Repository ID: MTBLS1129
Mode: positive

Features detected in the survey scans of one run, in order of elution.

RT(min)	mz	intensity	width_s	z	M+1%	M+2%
2.11	150.050	9.5e3	2	-	-	-
2.11	129.537	9.4e3	2	-	-	-
2.11	299.091	8.1e3	2	-	-	-
2.11	276.075	7.4e3	2	-	-	-
2.12	366.700	6.1e3	2	-	-	-
2.13	154.990	6.2e3	115	-	-	-
2.13	334.113	2.0e4	2	1	14	-
2.13	180.088	8.1e3	2	-	-	-
2.13	312.129	4.4e3	2	-	-	-
2.13	252.071	4.1e3	2	-	-	-
2.14	384.114	2.1e4	2	-	-	-
2.14	128.019	1.5e4	215	-	-	-
2.14	290.163	7.7e3	3	-	-	-
2.14	310.176	6.9e3	3	-	-	-
2.14	350.088	5.0e3	2	-	-	-
2.15	344.686	8.5e3	2	-	-	-
2.15	201.122	7.5e3	3	-	-	-
2.16	229.118	5.4e3	2	-	-	-
2.16	218.974	4.9e3	5	-	-	-
2.17	330.164	4.1e3	1	-	-	-
2.18	430.698	7.2e3	2	2	43	-
2.19	289.153	1.2e4	2	-	-	-
2.19	408.887	4.4e3	2	-	-	-
2.19	312.189	5.1e3	2	-	-	-
2.19	218.977	4.7e3	9	-	-	-
2.20	185.023	7.6e3	61	-	-	-
2.20	389.237	5.1e3	2	-	-	-
2.20	207.110	4.4e3	2	-	-	-
2.21	516.767	3.9e3	1	-	-	-
2.21	543.276	2.5e4	2	1	25	-
2.21	291.115	1.2e4	3	2	24	-
2.21	236.073	6.4e3	3	-	-	-
2.22	334.161	1.9e4	2	1	16	-
2.22	233.159	8.4e3	2	-	-	-
2.22	402.185	5.2e3	2	-	-	-
2.22	417.245	2.3e4	2	1	19	-
2.22	446.259	8.2e3	2	1	27	-
2.22	593.326	6.9e3	2	-	-	-
2.22	236.999	4.4e3	5	-	-	-
2.22	482.759	4.3e3	2	2	46	-
2.23	517.264	9.3e3	3	1	22	-
2.23	384.183	7.7e3	3	2	37	-
2.23	344.179	4.4e3	3	-	-	-
2.23	585.289	6.1e3	3	-	-	-
2.23	472.755	4.4e3	2	2	52	-
2.23	729.418	4.3e3	2	1	31	-
2.23	312.123	4.0e3	2	2	44	-
2.24	302.196	2.5e4	2	1	15	-
2.24	485.357	7.8e3	2	1	29	-
2.24	504.279	4.6e3	2	-	-	-
2.24	279.096	6.9e3	10	-	-	-
2.26	403.878	4.1e3	2	3	69	-
2.26	586.341	8.5e3	2	2	55	-
2.26	312.191	6.6e3	3	1	23	-
2.26	550.491	4.0e3	1	-	-	-
2.26	332.217	4.0e3	2	-	-	-
2.27	296.136	7.6e3	2	-	-	-
2.27	270.191	4.2e3	1	-	-	-
2.27	476.758	1.5e4	2	2	46	-
2.27	318.176	1.2e4	2	-	-	-
2.28	142.976	2.6e4	24	-	-	-
2.28	218.151	7.9e3	65	-	-	-
2.28	231.907	5.8e3	17	-	-	-
2.28	70.013	5.6e3	117	-	-	-
2.29	139.018	1.0e4	211	-	-	-
2.29	236.073	5.8e3	3	-	-	-
2.29	359.659	4.8e3	3	-	-	-
2.29	340.684	1.4e4	3	2	35	-
2.29	446.259	7.7e3	4	1	28	-
2.29	272.936	7.1e3	24	-	-	-
2.30	239.149	6.6e3	3	-	-	-
2.30	176.555	5.0e3	95	-	-	-
2.30	298.097	1.8e4	5	1	13	-
2.30	544.058	7.1e3	2	-	-	-
2.30	136.062	6.7e3	5	-	-	-
2.30	561.566	6.4e3	2	2	68	-
2.30	561.819	5.9e3	3	-	-	-
2.30	202.014	5.4e3	23	-	-	-
2.30	543.803	5.0e3	2	-	-	-
2.30	571.305	4.7e3	3	-	-	-
2.30	330.203	4.5e3	2	-	-	-
2.30	588.569	4.3e3	2	2	102	-
2.31	592.511	1.3e4	2	-	-	-
2.31	592.712	1.0e4	2	-	-	-
2.31	592.908	6.3e3	2	-	-	-
2.31	740.384	5.8e3	2	-	-	-
2.31	571.059	5.1e3	2	-	-	-
2.31	375.187	4.5e3	4	-	-	-
2.31	600.101	3.9e3	2	-	-	-
2.31	592.314	9.2e3	2	1	22	-
2.31	569.320	9.1e3	2	-	-	-
2.31	566.256	6.7e3	2	-	-	-
2.31	592.915	5.9e3	2	-	-	-
2.31	428.228	5.7e3	2	3	59	-
2.31	230.138	5.4e3	4	-	-	-
2.31	641.836	4.0e3	2	2	65	-
2.32	569.069	7.5e3	2	2	79	-
2.32	346.858	3.9e3	2	-	-	-
2.32	615.326	5.7e3	2	-	-	-
2.32	447.990	4.8e3	2	-	-	-
